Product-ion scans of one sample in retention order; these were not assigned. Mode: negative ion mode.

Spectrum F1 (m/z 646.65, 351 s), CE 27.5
m/z (Th)	rel_int
235.20	0.03
237.25	0.08
261.26	0.06
262.52	0.02
263.37	0.20
264.32	0.03
298.30	0.02
347.27	0.16
348.37	0.04
349.43	0.04
363.34	0.03
364.37	0.33
365.40	0.57
366.42	0.22
367.51	0.16
368.50	0.04
388.41	0.04
390.41	0.97
391.48	0.30
392.41	0.30
393.56	0.09
406.40	0.19
407.43	0.05
408.52	0.08
598.73	0.18
599.77	0.09
613.93	0.05
614.69	0.39
615.79	0.28
616.66	1.00
617.72	0.34
627.58	0.75
628.66	0.47
629.72	0.21

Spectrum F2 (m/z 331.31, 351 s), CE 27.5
m/z (Th)	rel_int
313.30	1.00
314.32	0.18
331.29	0.04

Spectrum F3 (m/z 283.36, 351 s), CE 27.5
m/z (Th)	rel_int
96.78	0.02
135.00	0.03
163.29	0.04
175.04	0.03
207.28	0.02
208.99	0.02
211.07	0.06
226.20	0.03
237.36	0.04
238.01	0.05
239.05	0.08
251.20	0.05
252.12	0.02
253.21	0.03
263.80	0.06
265.18	1.00
266.19	0.02
269.49	0.05
283.28	0.70

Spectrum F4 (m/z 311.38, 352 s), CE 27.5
m/z (Th)	rel_int
169.92	0.02
182.92	0.54
184.00	0.08
197.91	0.02
211.89	0.04
220.15	0.02
225.90	0.05
240.22	0.02
247.38	0.03
249.25	0.05
278.47	0.02
279.17	0.05
293.26	1.00
294.25	0.21
311.26	0.38

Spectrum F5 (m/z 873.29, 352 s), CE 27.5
m/z (Th)	rel_int
405.23	0.02
567.31	0.04
726.55	0.15
741.66	1.00
752.57	0.02
811.65	0.03
812.68	0.02

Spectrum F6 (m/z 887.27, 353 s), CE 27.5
m/z (Th)	rel_int
442.43	0.04
587.51	0.05
657.56	0.05
724.89	0.08
726.69	0.09
738.65	0.46
739.69	0.49
740.68	0.11
743.41	0.06
764.69	0.18
765.67	0.80
766.79	0.19
797.62	0.09
801.87	0.05
809.42	0.20
810.38	0.08
814.09	0.10
823.52	0.57
824.62	1.00
825.57	0.51
826.61	0.62
827.67	0.43
828.60	0.13
830.59	0.06
831.91	0.12
835.54	0.07
836.70	0.06
839.80	0.07
842.29	0.06
843.17	0.05
847.36	0.05
849.55	0.05
850.63	0.05
851.49	0.07
852.31	0.05
870.61	0.05

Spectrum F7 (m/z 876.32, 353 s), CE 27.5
m/z (Th)	rel_int
599.24	0.02
713.95	0.09
714.60	0.14
726.79	0.20
727.68	1.00
728.60	0.67
739.58	0.05
740.76	0.04
741.81	0.15
742.66	0.55
743.66	0.27
744.84	0.07
753.65	0.14
754.68	0.14
797.67	0.03
798.66	0.04
799.68	0.02
812.76	0.06
813.65	0.04
814.74	0.02
828.62	0.02

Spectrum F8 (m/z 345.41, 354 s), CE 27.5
m/z (Th)	rel_int
313.27	1.00
314.37	0.26
331.29	0.06

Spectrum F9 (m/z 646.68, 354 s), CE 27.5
m/z (Th)	rel_int
235.35	0.02
237.16	0.05
261.28	0.09
263.33	0.22
264.35	0.04
347.35	0.13
348.47	0.05
349.45	0.05
363.45	0.03
364.42	0.32
365.41	0.58
366.36	0.26
367.46	0.19
368.63	0.02
388.41	0.02
390.37	1.00
391.44	0.26
392.46	0.29
393.48	0.09
406.51	0.19
407.40	0.06
408.43	0.07
598.59	0.15
599.73	0.06
613.64	0.03
614.66	0.37
615.67	0.20
616.73	1.00
617.72	0.41
627.63	0.86
628.59	0.45
629.63	0.21

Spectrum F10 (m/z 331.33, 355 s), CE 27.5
m/z (Th)	rel_int
313.34	1.00
314.28	0.15
331.24	0.03

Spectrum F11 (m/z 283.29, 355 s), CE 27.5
m/z (Th)	rel_int
111.05	0.03
169.96	0.04
174.03	0.03
195.19	0.02
213.06	0.02
220.27	0.14
228.29	0.03
228.91	0.03
242.09	0.03
264.14	0.08
265.26	1.00
266.19	0.19
267.10	0.05
278.31	0.11
283.26	0.98

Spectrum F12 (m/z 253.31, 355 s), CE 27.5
m/z (Th)	rel_int
83.11	0.01
94.98	0.01
109.03	0.02
147.25	0.01
153.11	0.01
179.06	0.01
191.27	0.02
195.08	0.01
197.23	0.01
209.09	0.04
210.26	0.02
221.09	0.03
222.00	0.01
233.50	0.01
235.21	0.35
236.25	0.12
253.25	1.00

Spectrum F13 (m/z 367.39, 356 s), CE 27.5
m/z (Th)	rel_int
254.09	0.04
308.22	0.03
310.22	1.00
311.26	0.19
325.10	0.07
326.21	0.02
335.19	0.03
349.36	0.09
350.59	0.04
351.32	0.10
353.30	0.16

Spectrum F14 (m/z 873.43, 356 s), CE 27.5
m/z (Th)	rel_int
726.70	0.16
741.68	1.00
742.74	0.03
752.68	0.02
811.68	0.03
812.65	0.02

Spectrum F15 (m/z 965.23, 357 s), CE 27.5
m/z (Th)	rel_int
281.40	0.04
311.47	0.02
401.26	0.02
534.37	0.09
535.22	0.02
536.61	0.06
557.29	0.06
614.29	0.03
682.31	0.02
700.58	0.02
705.43	0.03
743.20	0.13
744.44	0.03
749.50	0.02
795.93	0.05
810.19	0.02
877.16	0.16
878.08	0.02
893.26	0.10
894.51	0.05
911.39	0.17
912.49	0.08
924.30	0.05
925.05	0.13
925.84	0.20
934.25	0.10
935.38	0.12
936.13	0.05
938.41	0.04
942.39	0.02
943.71	0.03
947.18	0.12
947.93	0.07
953.41	0.03
956.24	1.00
957.10	0.08

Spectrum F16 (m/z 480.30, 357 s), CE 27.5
m/z (Th)	rel_int
408.61	0.14
409.38	1.00
421.40	0.02
423.26	0.09
424.30	0.70
425.39	0.06
437.30	0.04

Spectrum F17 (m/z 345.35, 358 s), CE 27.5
m/z (Th)	rel_int
313.31	1.00
314.30	0.23
331.33	0.06

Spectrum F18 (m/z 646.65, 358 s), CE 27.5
m/z (Th)	rel_int
235.32	0.03
237.27	0.05
261.29	0.11
263.20	0.21
264.23	0.04
266.24	0.02
347.33	0.16
348.35	0.02
349.51	0.07
363.76	0.05
364.45	0.35
365.37	0.53
366.35	0.24
367.42	0.20
368.51	0.03
389.47	0.08
390.42	1.00
391.43	0.30
392.39	0.33
393.44	0.10
406.34	0.18
407.56	0.06
408.42	0.06
598.66	0.18
599.73	0.09
613.74	0.06
614.63	0.36
615.75	0.25
616.68	0.91
617.71	0.46
627.58	0.94
628.69	0.50
629.65	0.18

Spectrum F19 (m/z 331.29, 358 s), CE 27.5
m/z (Th)	rel_int
313.31	1.00
314.30	0.21
331.32	0.05

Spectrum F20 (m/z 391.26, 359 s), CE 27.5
m/z (Th)	rel_int
299.23	1.00
317.18	0.31

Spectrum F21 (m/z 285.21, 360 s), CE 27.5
m/z (Th)	rel_int
82.92	0.03
109.03	0.04
123.00	0.05
135.04	0.03
137.00	0.04
148.04	0.03
149.11	0.06
159.05	0.08
161.14	0.08
163.10	0.04
174.03	0.91
175.02	0.03
181.22	0.03
187.03	0.02
189.15	0.14
201.17	0.17
205.20	0.03
214.13	0.02
229.20	0.04
239.14	0.04
243.06	0.03
255.19	0.02
265.25	0.11
267.12	1.00
268.20	0.18
283.35	0.03

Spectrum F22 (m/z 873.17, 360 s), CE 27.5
m/z (Th)	rel_int
709.28	0.02
741.67	1.00
811.65	0.03
812.57	0.02

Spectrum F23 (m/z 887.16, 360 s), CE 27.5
m/z (Th)	rel_int
281.25	0.07
409.47	0.06
419.38	0.06
581.31	0.14
583.49	0.06
689.32	0.05
724.92	0.10
726.67	0.06
738.58	0.66
739.75	0.37
740.70	0.15
755.75	0.11
764.45	0.24
765.56	0.85
766.56	0.22
782.56	0.07
809.47	0.11
810.77	0.12
817.34	0.05
823.52	0.66
824.60	1.00
825.63	0.81
826.65	0.92
827.54	0.38
828.61	0.16
829.58	0.27
835.90	0.05
836.77	0.09
842.09	0.17
845.36	0.09
850.56	0.14
853.64	0.07
858.51	0.06
864.99	0.15
868.89	0.10
887.02	0.06

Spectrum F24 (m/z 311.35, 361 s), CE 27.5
m/z (Th)	rel_int
111.03	0.02
113.19	0.03
155.09	0.03
163.29	0.05
183.03	1.00
183.99	0.40
195.01	0.04
197.08	0.06
198.23	0.04
225.27	0.07
241.23	0.04
248.21	0.02
249.10	0.08
253.17	0.02
266.41	0.05
267.29	0.19
268.12	0.07
269.30	0.04
280.34	0.02
293.25	0.71
294.32	0.23
311.30	0.24

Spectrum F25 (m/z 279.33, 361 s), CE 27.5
m/z (Th)	rel_int
243.22	0.03
244.30	0.02
259.23	0.04
261.16	1.00
262.22	0.14
279.20	0.03

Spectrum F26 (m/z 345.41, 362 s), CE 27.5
m/z (Th)	rel_int
313.35	1.00
314.31	0.14
331.27	0.03

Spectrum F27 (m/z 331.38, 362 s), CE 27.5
m/z (Th)	rel_int
313.27	1.00
314.30	0.23
331.25	0.05

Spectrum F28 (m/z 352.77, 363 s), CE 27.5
m/z (Th)	rel_int
183.03	0.03
196.98	0.05
247.16	0.03
253.45	0.05
259.28	0.04
267.34	0.03
278.09	0.03
279.34	0.04
291.30	0.06
293.17	0.07
295.14	0.19
309.23	0.25
310.24	0.06
319.67	0.06
320.50	0.08
322.06	0.02
323.38	0.28
324.59	0.20
325.62	0.05
327.30	0.04
334.23	0.19
335.25	0.44
336.26	0.98
337.27	0.75
338.24	0.13
347.16	0.23
348.17	0.03
351.18	1.00

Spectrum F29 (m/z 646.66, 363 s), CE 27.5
m/z (Th)	rel_int
235.27	0.02
237.20	0.06
261.36	0.06
263.27	0.21
264.25	0.03
347.39	0.12
348.41	0.03
349.50	0.08
363.55	0.04
364.49	0.32
365.49	0.56
366.41	0.21
367.42	0.15
368.49	0.03
388.46	0.03
390.33	0.90
391.41	0.27
392.46	0.30
393.42	0.07
406.46	0.17
407.38	0.03
408.36	0.06
598.66	0.19
599.81	0.05
613.59	0.03
614.64	0.35
615.71	0.22
616.72	0.90
617.75	0.36
627.59	1.00
628.57	0.60
629.56	0.20

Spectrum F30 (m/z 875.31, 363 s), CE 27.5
m/z (Th)	rel_int
712.68	0.05
713.58	0.03
726.67	1.00
727.59	0.37
739.60	0.04
741.70	0.55
742.75	0.35
743.63	0.15
752.67	0.10
753.62	0.07
798.74	0.03
811.67	0.04
812.67	0.03

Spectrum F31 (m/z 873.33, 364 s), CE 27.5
m/z (Th)	rel_int
726.69	0.07
741.69	1.00
811.72	0.04

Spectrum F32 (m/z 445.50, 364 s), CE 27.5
m/z (Th)	rel_int
191.02	0.10
295.26	0.03
313.28	1.00
314.37	0.24
331.32	0.04
415.28	0.35
416.41	0.11
427.45	0.13
428.43	0.04

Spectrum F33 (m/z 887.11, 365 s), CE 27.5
m/z (Th)	rel_int
283.35	0.06
284.31	0.07
297.22	0.08
303.19	0.05
409.42	0.10
419.30	0.17
581.28	0.38
582.34	0.06
599.53	0.09
600.98	0.08
602.04	0.06
725.38	0.06
738.74	0.81
739.71	0.43
764.43	0.33
765.63	1.00
766.63	0.11
800.77	0.05
809.66	0.15
812.78	0.11
823.60	0.65
824.62	0.84
825.64	0.33
826.62	0.57
827.64	0.29
828.60	0.06
834.87	0.09
835.74	0.15
836.62	0.12
840.38	0.06
843.64	0.13
848.32	0.06
849.45	0.07
850.46	0.06
869.50	0.11
871.99	0.10

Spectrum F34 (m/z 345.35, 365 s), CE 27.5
m/z (Th)	rel_int
313.37	1.00
314.29	0.15
331.28	0.04

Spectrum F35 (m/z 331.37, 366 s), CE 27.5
m/z (Th)	rel_int
313.31	1.00
314.30	0.24
331.33	0.05

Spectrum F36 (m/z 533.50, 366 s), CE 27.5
m/z (Th)	rel_int
253.21	1.00
254.19	0.09
279.23	0.08
297.26	0.43
298.32	0.05

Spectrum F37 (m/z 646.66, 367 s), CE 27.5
m/z (Th)	rel_int
235.31	0.02
237.19	0.05
261.29	0.08
263.30	0.18
264.36	0.03
268.34	0.02
347.36	0.10
348.39	0.04
349.35	0.05
363.59	0.04
364.45	0.24
365.45	0.49
366.44	0.21
367.44	0.18
368.44	0.03
388.47	0.04
389.77	0.06
390.42	0.76
391.52	0.19
392.48	0.35
393.56	0.07
406.42	0.18
407.35	0.03
408.43	0.07
409.52	0.02
598.00	0.04
598.68	0.14
599.64	0.06
613.79	0.05
614.67	0.39
615.67	0.21
616.66	0.83
617.71	0.32
627.67	1.00
628.66	0.52
629.64	0.18

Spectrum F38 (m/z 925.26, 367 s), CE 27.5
m/z (Th)	rel_int
487.16	0.09
494.34	0.06
663.21	0.34
664.20	0.06
837.21	1.00
838.10	0.25
863.77	0.04
894.76	0.03
903.43	0.06
904.10	0.03
904.78	0.02

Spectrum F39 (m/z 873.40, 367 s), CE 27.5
m/z (Th)	rel_int
567.40	0.03
726.59	0.09
741.71	1.00
811.50	0.03

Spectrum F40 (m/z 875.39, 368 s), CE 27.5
m/z (Th)	rel_int
712.62	0.02
726.63	1.00
727.65	0.43
739.67	0.04
741.08	0.03
741.71	0.79
742.74	0.47
743.72	0.17
752.64	0.12
753.60	0.08
798.49	0.03
811.59	0.03
812.80	0.04

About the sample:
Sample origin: Rattus norvegicus
MS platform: Thermo Q Exactive Orbitrap
Method: negative mode, reversed phase C18-PFP
Material: brain tissue
Sample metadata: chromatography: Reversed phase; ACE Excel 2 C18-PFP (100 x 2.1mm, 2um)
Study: Cocaine administration and withdrawal
